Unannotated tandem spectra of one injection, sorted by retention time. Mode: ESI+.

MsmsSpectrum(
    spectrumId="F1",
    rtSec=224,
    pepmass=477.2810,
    mzs=np.array([86.1022,101.0760,116.0755,117.0783,120.0857,121.0887,142.1275,143.1232,185.1690,187.1484,188.1515,193.1265,215.1431,216.1455,263.1429,264.1461,354.2311]),
    intensities=np.array([8,4,31,2,41,3,5,3,3,100,12,2,28,4,29,6,4])
)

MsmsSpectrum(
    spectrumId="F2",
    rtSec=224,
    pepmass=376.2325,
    mzs=np.array([70.0714,72.0866,86.1019,104.0587,120.0854,121.0883,132.1069,166.0905,169.1384,172.1202,183.1522,217.1406,219.1523,229.1586,263.1429,264.1450,279.1738,303.1439]),
    intensities=np.array([13,5,13,4,100,6,3,3,4,9,4,14,14,11,34,5,9,3])
)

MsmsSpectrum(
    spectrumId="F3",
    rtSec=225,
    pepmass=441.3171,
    mzs=np.array([70.0710,86.1021,110.0759,120.0855,136.0793,157.1111,165.1060,169.1378,183.1541,185.1688,187.1478,197.1319,213.1632,229.1586,230.1618,231.1163,233.0957,245.1882]),
    intensities=np.array([20,36,14,66,12,10,13,94,23,34,11,56,15,100,13,10,12,10])
)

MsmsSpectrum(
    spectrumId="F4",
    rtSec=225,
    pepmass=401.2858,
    mzs=np.array([86.1022,110.0769,120.0855,121.0897,129.1064,132.1066,143.1233,144.0853,157.1015,159.0951,162.0955,166.0903,171.1153,185.1682,207.1168,208.1206,229.1597,245.1878]),
    intensities=np.array([35,12,100,10,12,9,34,17,11,9,29,10,13,13,72,14,7,9])
)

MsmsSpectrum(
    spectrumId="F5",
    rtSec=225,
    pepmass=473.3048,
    mzs=np.array([70.0718,86.1020,116.0756,120.0852,132.1064,142.1272,143.1227,185.1691,187.1483,197.1311,199.1847,201.1274,213.1642,215.1433,229.1223,229.1585,243.1390,263.1420]),
    intensities=np.array([4,24,32,43,5,4,4,13,100,5,6,6,6,30,7,12,10,29])
)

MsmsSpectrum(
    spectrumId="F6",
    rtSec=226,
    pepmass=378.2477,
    mzs=np.array([70.0712,72.0869,86.1018,103.0599,104.0576,120.0854,121.0890,132.1061,147.1215,166.0902,172.1201,185.1687,217.1405,219.1529,229.1580,233.1691,263.1421,279.1738]),
    intensities=np.array([6,10,21,3,4,100,10,2,2,5,7,15,7,12,6,3,9,11])
)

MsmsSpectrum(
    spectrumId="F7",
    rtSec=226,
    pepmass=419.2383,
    mzs=np.array([85.0459,86.1022,110.0749,120.0852,129.0708,130.0706,132.0860,144.0857,158.0878,159.0958,160.0999,185.1693,187.0900,188.0741,260.1431,261.1469,288.1371,301.1598]),
    intensities=np.array([18,50,13,37,69,26,43,18,22,100,14,25,37,42,84,15,14,31])
)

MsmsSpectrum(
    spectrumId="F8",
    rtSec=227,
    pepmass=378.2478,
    mzs=np.array([70.0716,72.0863,86.1017,103.0597,110.0760,120.0855,121.0884,132.0849,147.1212,149.0635,159.0958,166.0909,172.1184,185.1687,219.1508,229.1582,263.1446,279.1727]),
    intensities=np.array([14,15,50,6,6,100,9,7,5,8,10,15,7,37,7,24,8,11])
)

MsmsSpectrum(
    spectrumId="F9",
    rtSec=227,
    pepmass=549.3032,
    mzs=np.array([86.1017,100.0807,116.0755,120.0852,144.1062,146.0858,147.0885,159.0964,239.1785,259.1689,260.1716,263.1425,264.1455,267.1748,287.1635,288.1659,301.1580,434.2325]),
    intensities=np.array([14,12,33,31,6,100,7,26,30,80,11,56,10,12,38,7,8,6])
)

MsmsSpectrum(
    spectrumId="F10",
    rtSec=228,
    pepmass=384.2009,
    mzs=np.array([86.1017,96.0852,110.0763,120.0855,121.0892,124.0807,126.0244,129.1082,136.0810,138.0949,159.0962,166.0903,180.1061,181.1086,191.1214,192.1239,260.1299,303.1744]),
    intensities=np.array([6,2,6,98,8,17,2,3,3,4,5,6,100,9,25,2,5,5])
)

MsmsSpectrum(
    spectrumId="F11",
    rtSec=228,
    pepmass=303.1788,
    mzs=np.array([81.0762,84.0866,86.1019,110.0766,120.0853,121.0693,121.0934,124.0795,133.0699,136.0800,138.0948,145.1052,146.0666,159.0969,180.1059,181.1088,191.1104,257.1300]),
    intensities=np.array([5,6,6,9,14,4,10,34,9,7,8,5,5,5,100,9,5,6])
)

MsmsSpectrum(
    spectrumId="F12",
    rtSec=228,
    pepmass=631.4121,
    mzs=np.array([86.1017,120.0852,145.1016,159.1178,173.0960,185.1684,187.1110,201.1265,213.1637,229.1215,231.1740,270.1471,340.2004,365.2209,383.2314,401.2051,401.2415,482.2988]),
    intensities=np.array([54,27,38,25,59,93,42,27,100,28,44,58,28,30,57,56,29,29])
)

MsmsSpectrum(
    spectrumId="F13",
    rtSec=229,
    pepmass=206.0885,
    mzs=np.array([118.0697,128.0540,129.0554,132.0487,146.0645,147.0675]),
    intensities=np.array([4,33,2,12,100,6])
)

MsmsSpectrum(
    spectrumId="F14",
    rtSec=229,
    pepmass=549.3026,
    mzs=np.array([86.1020,100.0807,116.0753,120.0854,146.0855,147.0888,159.0957,213.1647,239.1785,241.1583,259.1685,260.1723,263.1424,264.1451,267.1740,287.1635,288.1666,434.2304]),
    intensities=np.array([9,13,29,22,100,7,9,6,13,5,79,11,45,8,5,36,5,4])
)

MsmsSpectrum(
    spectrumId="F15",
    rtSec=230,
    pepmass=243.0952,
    mzs=np.array([103.0595,116.0545,118.0701,130.0700,145.0804,157.0687,170.0752,171.0767,172.0910,173.0937,190.1008,197.0841,198.0702,199.0735,200.0858,216.0804,217.0829,225.0786]),
    intensities=np.array([5,2,3,10,16,5,23,3,100,8,3,3,79,7,10,64,5,3])
)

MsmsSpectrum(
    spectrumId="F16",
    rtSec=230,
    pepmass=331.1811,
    mzs=np.array([109.1049,110.0751,120.0852,137.1008,145.1052,155.0896,159.1202,171.1204,209.1346,211.1522,241.1975,251.1822,259.1545,259.2090,260.1558,269.1930,287.2030,315.1972]),
    intensities=np.array([6,6,7,10,8,7,8,10,6,12,16,15,100,14,7,32,22,7])
)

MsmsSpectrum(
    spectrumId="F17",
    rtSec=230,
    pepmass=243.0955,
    mzs=np.array([103.0589,118.0692,130.0694,145.0805,157.0695,170.0751,171.0785,172.0910,173.0946,182.0752,190.1005,197.0861,198.0698,199.0728,199.0990,200.0852,216.0803,217.0802]),
    intensities=np.array([4,5,9,20,4,26,2,100,8,3,6,3,80,10,2,11,64,4])
)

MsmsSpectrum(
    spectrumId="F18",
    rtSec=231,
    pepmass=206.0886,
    mzs=np.array([118.0693,128.0541,129.0540,132.0489,146.0643,147.0666]),
    intensities=np.array([5,33,3,11,100,7])
)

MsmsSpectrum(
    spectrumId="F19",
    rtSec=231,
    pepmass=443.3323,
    mzs=np.array([72.0870,86.1017,120.0852,136.0799,159.0952,169.1375,171.1537,173.1329,183.1530,185.1687,197.1320,199.1483,211.1495,213.1631,229.1586,231.1730,245.1880,299.1419]),
    intensities=np.array([22,72,43,100,15,34,37,30,17,66,21,23,14,35,19,21,15,15])
)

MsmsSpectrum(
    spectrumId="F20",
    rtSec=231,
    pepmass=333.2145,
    mzs=np.array([105.0747,110.0765,119.0910,120.0852,137.0994,145.1057,147.1204,155.0895,211.1507,241.1985,251.1818,259.1553,259.2093,260.1596,269.1930,273.1720,287.2030,331.1750]),
    intensities=np.array([6,7,9,10,9,11,8,7,8,18,15,75,11,9,25,7,15,100])
)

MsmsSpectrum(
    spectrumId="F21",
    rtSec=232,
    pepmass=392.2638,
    mzs=np.array([86.1019,87.1048,110.0770,120.0861,130.0705,132.0857,144.0843,159.0958,160.0983,166.0898,170.0625,180.1076,188.0741,199.1840,200.1879,227.1781,245.0963,279.1748]),
    intensities=np.array([100,6,5,12,12,12,9,38,5,9,7,7,6,42,5,5,7,7])
)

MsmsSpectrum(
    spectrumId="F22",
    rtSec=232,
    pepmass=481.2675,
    mzs=np.array([85.0340,86.1021,110.0760,120.0856,126.0264,144.1067,149.1368,167.1473,173.1333,180.1060,201.1276,231.1635,269.1777,302.1460,320.1555,355.2623,356.2460,357.2481]),
    intensities=np.array([26,20,14,26,46,15,22,13,32,17,17,38,17,24,12,15,100,21])
)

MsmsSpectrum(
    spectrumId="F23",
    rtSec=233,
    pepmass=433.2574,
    mzs=np.array([70.0715,84.0865,86.1020,110.0747,120.0857,129.1068,136.0816,143.1234,147.1173,157.1385,158.1403,159.0942,166.0904,177.1068,229.1581,263.1417,264.1460,311.2049]),
    intensities=np.array([37,17,72,22,100,28,35,54,29,27,17,20,17,32,70,70,14,19])
)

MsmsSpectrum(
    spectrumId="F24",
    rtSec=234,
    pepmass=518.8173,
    mzs=np.array([86.1019,116.0750,120.0854,129.1066,130.0911,140.0753,147.1176,159.0957,184.1124,185.0963,199.1839,212.1084,221.1340,229.1577,233.1673,260.2007,270.1480,359.1759]),
    intensities=np.array([60,15,100,16,24,39,38,22,15,20,15,26,16,34,27,33,18,16])
)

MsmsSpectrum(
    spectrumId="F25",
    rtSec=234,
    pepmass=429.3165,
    mzs=np.array([86.1018,87.1052,110.0764,120.0849,129.1072,132.1074,157.1376,158.1407,159.0959,180.1062,185.1318,199.1835,203.1405,227.1823,245.1907,291.0816,309.0905,427.2338]),
    intensities=np.array([100,9,29,40,13,12,80,9,11,11,57,27,10,14,26,9,17,10])
)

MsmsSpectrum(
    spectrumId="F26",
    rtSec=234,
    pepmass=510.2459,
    mzs=np.array([70.0711,86.1023,120.0858,136.0804,157.9930,159.0951,184.0763,201.1282,215.1358,229.1220,229.1579,260.0593,273.1696,331.2119,357.2265,358.2286,376.1417,434.1836]),
    intensities=np.array([25,100,92,61,22,30,49,40,42,36,56,35,54,43,97,22,31,22])
)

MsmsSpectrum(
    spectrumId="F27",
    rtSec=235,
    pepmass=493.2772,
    mzs=np.array([86.1021,110.0772,120.0856,121.0871,136.0806,145.0648,159.0956,166.0905,180.1060,187.1122,201.1271,206.0847,209.1351,215.1062,235.1104,263.1396,279.1731,493.2727]),
    intensities=np.array([24,14,100,10,11,70,9,9,11,50,20,13,13,28,23,11,15,12])
)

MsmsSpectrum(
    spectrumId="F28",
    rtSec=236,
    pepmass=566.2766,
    mzs=np.array([86.1020,110.0754,120.0856,130.0701,132.1071,136.0812,159.0962,160.0992,187.1120,212.1075,215.1069,215.1430,233.1528,234.1383,235.1228,286.1424,331.1542,375.1686]),
    intensities=np.array([27,24,28,98,22,25,100,17,13,24,14,14,38,25,53,14,31,13])
)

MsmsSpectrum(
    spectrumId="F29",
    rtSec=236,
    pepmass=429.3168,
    mzs=np.array([86.1022,110.0764,120.0850,129.1070,130.0896,136.0799,147.1196,157.1388,158.1398,180.1066,181.1099,185.1311,188.0736,199.1841,245.1886,261.1565,294.1586,427.2310]),
    intensities=np.array([87,26,49,10,9,9,9,100,10,59,8,54,9,15,29,7,7,16])
)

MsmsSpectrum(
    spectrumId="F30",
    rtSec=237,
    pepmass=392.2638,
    mzs=np.array([86.1021,87.1051,103.0595,120.0853,121.0886,121.1041,132.1054,135.1217,149.0645,166.0907,167.0741,180.1076,199.1854,233.1676,279.1736,342.2441,359.2708,377.2828]),
    intensities=np.array([73,5,4,100,10,5,4,5,9,10,5,5,26,15,16,5,4,10])
)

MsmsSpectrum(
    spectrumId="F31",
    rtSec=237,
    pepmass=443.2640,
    mzs=np.array([86.1016,107.0541,120.0854,130.1269,136.0831,137.0638,149.0648,173.1325,206.1212,207.1249,250.1457,267.1734,277.1940,278.1778,279.1814,295.2046,296.2086,443.2589]),
    intensities=np.array([10,18,10,26,5,4,7,13,100,15,6,5,8,24,4,37,8,6])
)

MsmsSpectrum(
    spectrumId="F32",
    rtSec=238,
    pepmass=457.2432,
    mzs=np.array([70.0718,86.1023,107.0548,110.0756,120.0853,126.0964,144.1064,183.1527,187.1487,199.1849,206.1219,207.1259,215.1440,229.1585,230.1622,291.1743,292.1581,309.1831]),
    intensities=np.array([13,37,20,12,11,35,32,16,36,30,100,16,23,98,10,10,21,49])
)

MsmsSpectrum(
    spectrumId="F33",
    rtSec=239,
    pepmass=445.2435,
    mzs=np.array([72.0869,137.0643,138.0674,179.0741,206.1213,250.1473,251.1505,267.1738,268.1764]),
    intensities=np.array([6,61,5,11,3,100,17,73,12])
)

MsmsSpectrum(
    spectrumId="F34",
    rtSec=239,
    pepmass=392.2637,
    mzs=np.array([86.1018,105.0754,110.0764,119.0903,120.0855,135.1206,149.0645,159.0946,166.0923,199.1847,201.1278,233.1678,279.1735,317.1593,342.2477,359.2703,377.2813,390.1851]),
    intensities=np.array([100,9,12,10,63,10,13,16,12,44,13,10,13,15,13,12,20,14])
)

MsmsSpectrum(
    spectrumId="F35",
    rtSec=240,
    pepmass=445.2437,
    mzs=np.array([72.0872,137.0643,138.0677,179.0746,249.1630,250.1473,251.1504,267.1736,268.1768]),
    intensities=np.array([8,76,7,14,2,100,16,66,12])
)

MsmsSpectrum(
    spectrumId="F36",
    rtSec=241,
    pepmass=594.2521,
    mzs=np.array([126.0265,208.0676,227.1460,229.1615,253.1620,317.2292,335.2396,336.2425,352.1583,353.2500,354.2538,378.1771,460.2535,461.2570,462.2567,478.2636,479.2663,480.2685]),
    intensities=np.array([16,23,14,4,10,13,75,19,5,20,5,5,58,19,5,100,29,8])
)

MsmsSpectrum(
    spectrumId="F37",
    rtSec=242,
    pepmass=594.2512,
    mzs=np.array([126.0266,208.0674,227.1466,229.1616,253.1626,317.2302,335.2401,336.2427,337.2492,352.1595,353.2504,378.1750,460.2533,461.2567,462.2615,478.2641,479.2668,480.2653]),
    intensities=np.array([20,22,15,6,11,10,77,21,5,6,22,5,60,19,8,100,31,7])
)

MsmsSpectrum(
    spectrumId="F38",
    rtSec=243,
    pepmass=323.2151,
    mzs=np.array([93.0760,95.0887,103.0800,105.0755,110.0743,117.0976,119.0920,130.0704,131.0752,132.0792,133.1059,136.0815,145.1068,147.1213,151.0801,160.0818,164.0751,182.1226]),
    intensities=np.array([11,6,14,10,7,7,8,7,100,9,12,12,9,9,9,11,13,10])
)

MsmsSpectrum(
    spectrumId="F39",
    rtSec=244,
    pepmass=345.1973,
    mzs=np.array([130.0692,159.1205,273.1707,274.1734]),
    intensities=np.array([3,2,100,11])
)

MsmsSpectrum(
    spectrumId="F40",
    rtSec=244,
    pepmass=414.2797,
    mzs=np.array([85.0703,86.1018,89.0661,103.0806,110.0766,120.0849,121.1039,130.0714,131.0752,133.0899,143.1253,157.1047,159.0936,159.1213,167.0744,189.1198,241.1356,289.0852]),
    intensities=np.array([9,23,14,20,19,29,9,10,100,10,8,10,19,9,9,9,7,7])
)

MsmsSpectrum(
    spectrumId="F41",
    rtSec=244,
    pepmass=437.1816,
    mzs=np.array([86.1034,109.1060,120.0856,126.0270,133.0923,159.0976,161.1389,185.1691,206.1220,213.1662,349.0705,350.0780,366.0988,378.1002,379.1052,420.1460,421.1516,434.2155]),
    intensities=np.array([15,6,5,9,7,5,4,4,6,4,13,7,7,100,21,35,9,5])
)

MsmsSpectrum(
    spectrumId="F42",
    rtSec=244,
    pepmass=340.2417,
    mzs=np.array([59.0573,85.0713,91.0593,103.0808,107.0530,107.0895,110.0771,119.0909,121.1046,130.0696,131.0746,132.0782,133.1069,135.1216,136.0786,145.1053,171.1215,176.0741]),
    intensities=np.array([4,5,5,24,12,6,6,7,6,47,100,6,5,6,5,5,4,18])
)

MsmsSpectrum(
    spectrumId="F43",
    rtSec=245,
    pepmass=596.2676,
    mzs=np.array([126.0265,159.1213,199.1519,208.0675,209.1363,213.1673,227.1465,227.1827,241.1986,319.2448,320.2481,337.2551,338.2588,352.1608,462.2688,463.2722,464.2706,480.2793]),
    intensities=np.array([16,3,6,12,5,6,13,5,4,13,4,48,13,3,100,31,8,8])
)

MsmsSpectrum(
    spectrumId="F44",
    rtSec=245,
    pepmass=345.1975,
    mzs=np.array([215.1280,273.1704,274.1741]),
    intensities=np.array([2,100,11])
)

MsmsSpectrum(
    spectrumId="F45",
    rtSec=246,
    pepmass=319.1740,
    mzs=np.array([106.0694,120.0853,124.0803,131.0759,134.0646,135.0718,136.0798,145.1060,148.0803,149.0846,166.0905,167.0920,176.0740,194.0854,195.0892,231.1517,259.1472,273.1625]),
    intensities=np.array([7,4,6,3,22,9,6,3,100,13,68,5,18,68,6,3,6,3])
)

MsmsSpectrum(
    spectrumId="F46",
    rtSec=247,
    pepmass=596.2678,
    mzs=np.array([126.0267,159.1212,199.1517,208.0676,209.1357,213.1675,227.1468,227.1829,241.1987,319.2447,320.2484,337.2552,338.2583,352.1600,462.2691,463.2723,464.2709,480.2793]),
    intensities=np.array([14,4,5,12,5,6,12,5,4,14,4,47,12,3,100,30,7,8])
)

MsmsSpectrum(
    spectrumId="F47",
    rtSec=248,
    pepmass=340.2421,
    mzs=np.array([59.0580,81.0754,85.0700,86.1033,93.0749,103.0804,105.0759,107.0911,111.0854,119.0902,123.1221,130.0707,131.0747,145.1054,149.0997,182.0841,271.1529,273.1711]),
    intensities=np.array([7,5,8,7,7,41,5,7,10,6,6,15,100,10,5,6,6,6])
)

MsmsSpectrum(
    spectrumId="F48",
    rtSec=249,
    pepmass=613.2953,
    mzs=np.array([86.1019,126.0264,208.0678,213.1654,227.1466,319.2456,337.2550,338.2591,352.1613,462.2690,463.2722,464.2704,480.2811,481.2833,498.2899,499.2959,516.2991,536.2375]),
    intensities=np.array([3,4,4,3,4,6,27,7,2,100,31,7,23,6,11,4,3,3])
)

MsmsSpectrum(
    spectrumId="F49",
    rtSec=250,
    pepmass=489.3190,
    mzs=np.array([70.0714,86.1018,116.0748,120.0852,138.0952,168.0696,182.0858,199.1852,227.1792,229.1584,233.1687,234.1711,261.1631,262.1668,263.1436,345.1488,349.1432,487.3528]),
    intensities=np.array([5,44,26,54,6,7,5,12,5,26,100,17,45,10,19,10,8,7])
)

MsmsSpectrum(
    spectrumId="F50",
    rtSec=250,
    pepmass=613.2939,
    mzs=np.array([86.1020,126.0263,157.1378,185.1329,208.0658,227.1460,242.1539,319.2448,337.2553,338.2584,462.2690,463.2731,464.2731,480.2808,481.2843,498.2910,499.2913,536.2361]),
    intensities=np.array([3,5,5,3,4,5,3,7,27,8,100,33,7,22,6,10,3,3])
)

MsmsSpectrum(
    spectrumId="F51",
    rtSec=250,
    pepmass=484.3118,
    mzs=np.array([86.1019,110.0765,116.0755,120.0860,138.0967,156.0810,168.0697,182.0861,229.1578,233.1688,261.1632,289.1217,345.1480,349.1422,420.2868,438.2975,466.2940,482.2865]),
    intensities=np.array([46,71,33,75,43,56,46,31,24,100,34,24,89,65,42,55,61,25])
)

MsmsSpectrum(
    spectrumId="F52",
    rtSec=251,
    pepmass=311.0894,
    mzs=np.array([92.0548,108.0492,109.0522,110.0651,125.0634,127.0544,141.0575,154.0655,155.0729,156.0160,156.0813,157.0187,157.0843,173.0626,218.0267,230.0833,245.1068]),
    intensities=np.array([20,36,2,3,3,4,4,10,7,40,100,2,6,7,7,4,12])
)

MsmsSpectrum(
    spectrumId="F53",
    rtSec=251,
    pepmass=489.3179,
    mzs=np.array([86.1018,116.0755,120.0857,121.0882,138.0970,168.0705,199.1846,227.1788,229.1584,230.1610,233.1686,234.1714,261.1629,262.1658,263.1417,345.1477,349.1417,487.3503]),
    intensities=np.array([36,28,62,4,5,6,7,4,41,5,100,18,45,8,5,9,6,4])
)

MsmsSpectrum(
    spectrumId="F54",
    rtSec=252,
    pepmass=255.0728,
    mzs=np.array([91.0590,119.0538,123.0485,128.0661,137.0277,143.0878,145.0333,152.0664,153.0737,157.0704,171.0850,181.0700,182.0733,199.0794,200.0824,227.0740,237.0589,255.0690]),
    intensities=np.array([2,3,3,3,19,3,4,2,6,2,5,11,2,31,5,18,8,100])
)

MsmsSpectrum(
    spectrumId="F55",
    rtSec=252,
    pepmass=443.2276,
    mzs=np.array([86.1021,116.0762,117.0368,120.0855,131.0749,136.0813,137.0640,145.0330,146.0339,159.0949,163.0894,177.0590,178.0632,179.0683,181.1001,248.1808,250.1485,267.1736]),
    intensities=np.array([5,4,5,9,4,5,8,43,7,11,4,100,11,3,7,12,15,24])
)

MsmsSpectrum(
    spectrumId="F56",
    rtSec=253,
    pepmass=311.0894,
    mzs=np.array([92.0550,108.0489,109.0510,110.0650,121.1054,125.0632,127.0538,133.1060,141.0576,154.0659,155.0739,156.0155,156.0811,157.0835,173.0612,218.0269,230.0834,245.1063]),
    intensities=np.array([22,37,2,3,2,3,3,2,4,13,8,36,100,5,8,7,4,10])
)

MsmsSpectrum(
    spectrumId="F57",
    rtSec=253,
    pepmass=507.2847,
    mzs=np.array([85.0340,119.0900,120.0857,126.0264,137.1007,144.1060,162.1164,175.1517,185.1367,203.1466,221.1575,222.1609,323.1884,346.1696,381.2779,382.2611,383.2642,435.2600]),
    intensities=np.array([12,11,8,43,10,17,6,15,15,25,53,8,7,9,15,100,24,9])
)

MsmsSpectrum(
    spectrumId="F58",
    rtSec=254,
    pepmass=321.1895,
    mzs=np.array([83.0912,108.0853,122.1003,126.0957,134.1007,136.0802,137.0837,148.0795,150.0959,151.0986,166.0913,168.1064,178.0906,194.0853,196.1006,233.1688,261.1627,275.1785]),
    intensities=np.array([16,83,4,28,8,78,5,22,100,6,12,68,41,15,25,8,6,9])
)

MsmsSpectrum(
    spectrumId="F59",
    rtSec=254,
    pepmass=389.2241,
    mzs=np.array([109.1067,121.1067,133.1055,317.1960,318.2006,353.2457]),
    intensities=np.array([3,2,3,100,18,2])
)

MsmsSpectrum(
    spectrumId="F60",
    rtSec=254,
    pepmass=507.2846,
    mzs=np.array([85.0338,109.1064,119.0908,120.0857,123.0852,126.0268,137.1003,144.1064,175.1521,185.1358,193.1628,203.1459,221.1576,346.1686,381.2766,382.2620,383.2641,435.2592]),
    intensities=np.array([20,6,14,20,7,39,12,18,17,17,6,24,56,8,18,100,26,17])
)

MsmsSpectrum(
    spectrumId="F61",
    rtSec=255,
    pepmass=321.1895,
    mzs=np.array([83.0919,95.0895,108.0850,120.0866,126.0967,134.0648,136.0800,145.1059,148.0798,149.0871,150.0957,166.0913,168.1049,178.0908,194.0842,196.1017,233.1670,261.1611]),
    intensities=np.array([15,9,76,15,24,9,77,8,51,9,100,40,56,40,28,28,10,8])
)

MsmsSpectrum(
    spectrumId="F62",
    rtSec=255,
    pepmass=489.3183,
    mzs=np.array([70.0714,86.1018,116.0751,120.0852,159.0962,166.0912,185.1689,199.1846,213.1634,227.1789,229.1583,233.1678,234.1725,261.1633,263.1420,264.1448,279.1739,345.1475]),
    intensities=np.array([17,85,21,56,27,13,56,35,36,14,35,90,13,36,100,16,21,19])
)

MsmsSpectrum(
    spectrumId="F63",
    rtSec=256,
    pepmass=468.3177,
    mzs=np.array([86.1017,107.0888,110.0764,111.0773,120.0855,125.1005,156.0812,157.0835,180.1075,187.1490,188.1520,343.1696,344.1759,345.1818,346.1877,422.3024,423.3010,466.2915]),
    intensities=np.array([7,4,57,4,6,3,100,8,3,9,4,3,11,18,5,11,3,12])
)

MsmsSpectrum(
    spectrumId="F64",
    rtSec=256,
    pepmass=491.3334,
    mzs=np.array([86.1020,116.0753,120.0855,121.0893,159.0960,166.0903,184.0773,185.1695,199.1846,213.1637,227.1790,229.1586,233.1682,234.1719,261.1623,263.1424,279.1729,410.2564]),
    intensities=np.array([67,12,100,8,14,12,36,61,23,29,9,22,66,10,21,18,30,8])
)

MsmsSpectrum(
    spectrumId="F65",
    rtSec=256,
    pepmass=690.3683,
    mzs=np.array([86.1022,110.0757,120.0857,159.0943,185.1683,195.0910,197.1332,199.1839,200.1868,227.1066,227.1786,228.1827,263.1418,300.1603,326.2469,404.1964,461.2142,556.2557]),
    intensities=np.array([48,16,41,12,10,12,10,100,15,10,60,10,16,13,10,13,11,14])
)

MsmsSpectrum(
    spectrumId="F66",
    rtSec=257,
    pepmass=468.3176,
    mzs=np.array([86.1026,110.0758,120.0864,156.0813,193.1003,199.1843,205.0994,207.1178,227.1790,297.1623,341.1524,342.1596,344.1721,345.1784,420.2885,422.3041,466.2369,466.2924]),
    intensities=np.array([16,54,12,100,10,12,11,9,9,10,10,28,12,12,9,22,9,19])
)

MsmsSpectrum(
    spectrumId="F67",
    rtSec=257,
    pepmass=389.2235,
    mzs=np.array([104.0754,107.0908,109.1059,110.0762,120.0852,121.1048,130.0710,135.0836,145.1055,149.1012,153.0970,159.0965,159.1224,161.0642,163.1143,317.1978,318.1984,331.2140]),
    intensities=np.array([23,20,12,15,15,13,11,10,12,16,19,10,13,12,10,100,10,26])
)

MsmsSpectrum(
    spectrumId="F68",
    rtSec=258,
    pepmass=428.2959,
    mzs=np.array([86.1011,89.0653,100.0278,103.0808,120.0852,131.0750,132.0811,141.1051,144.0859,146.0320,159.0968,170.0649,187.0900,193.1265,227.1584,255.1560,272.1791,361.2247]),
    intensities=np.array([16,8,7,18,51,100,7,7,7,13,23,9,8,6,5,7,13,16])
)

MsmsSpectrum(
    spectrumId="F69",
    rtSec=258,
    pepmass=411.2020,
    mzs=np.array([95.0915,119.0538,125.1013,131.0751,145.0328,146.0376,147.0479,148.0516,149.0642,177.0585,178.0631,218.1221,235.1487,237.0792,265.1581,271.1717,279.2383,409.2217]),
    intensities=np.array([4,4,4,6,39,5,44,6,6,100,13,5,10,4,7,4,4,5])
)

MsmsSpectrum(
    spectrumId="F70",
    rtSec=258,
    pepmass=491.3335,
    mzs=np.array([72.0866,86.1023,120.0853,159.0946,166.0917,184.0772,185.1692,199.1860,213.1641,217.1379,219.1538,229.1584,233.1693,234.1718,261.1623,263.1440,279.1738,293.2134]),
    intensities=np.array([12,69,90,15,11,100,61,16,31,10,12,16,53,11,26,25,35,11])
)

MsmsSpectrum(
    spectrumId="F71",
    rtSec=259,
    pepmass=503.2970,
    mzs=np.array([86.1017,110.0752,112.1170,116.0754,120.0855,121.0879,126.0264,156.0821,159.0959,169.1387,197.1331,213.1633,214.1679,241.1576,242.1634,263.1426,264.1461,382.2659]),
    intensities=np.array([12,4,11,20,28,5,5,6,5,23,11,100,17,36,6,32,5,5])
)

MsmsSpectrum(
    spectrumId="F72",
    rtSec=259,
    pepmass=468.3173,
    mzs=np.array([83.0662,86.1019,95.0658,109.1060,110.0761,111.0784,155.1107,156.0811,157.0837,180.1069,199.1855,227.1798,343.1677,344.1740,422.3037,423.3026,424.3194,466.2903]),
    intensities=np.array([3,7,4,4,66,4,3,100,7,3,5,3,4,3,20,7,3,4])
)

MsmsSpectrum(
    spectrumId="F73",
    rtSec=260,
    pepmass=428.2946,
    mzs=np.array([86.1014,103.0802,120.0854,130.0687,131.0747,132.0797,147.1198,149.1368,159.0953,170.0632,187.0936,200.1477,205.1652,223.1740,272.1787,361.2240,384.2757,385.2777]),
    intensities=np.array([17,36,27,18,100,14,17,30,35,22,13,12,15,13,20,18,61,17])
)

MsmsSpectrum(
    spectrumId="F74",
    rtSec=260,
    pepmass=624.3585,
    mzs=np.array([229.1593,299.1417,343.1690,344.1758,373.1785,394.2163,438.2041,464.2207,465.2265,466.2361,467.2423,468.2490,469.2538,540.0062,589.3057,591.3198,592.3230,622.0303]),
    intensities=np.array([3,4,10,7,13,6,5,7,8,100,63,34,8,4,4,35,13,36])
)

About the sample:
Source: Mus musculus
MS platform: impact
Treatment: uninfected control
Infection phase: post
Time: day 24 post-infection
Extract: 50% methanol
Latitude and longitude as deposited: 32.84 N, 117.26 W
Health: healthy
Material: feces
Method: LC-MS C18 positive ESI, maXis Impact
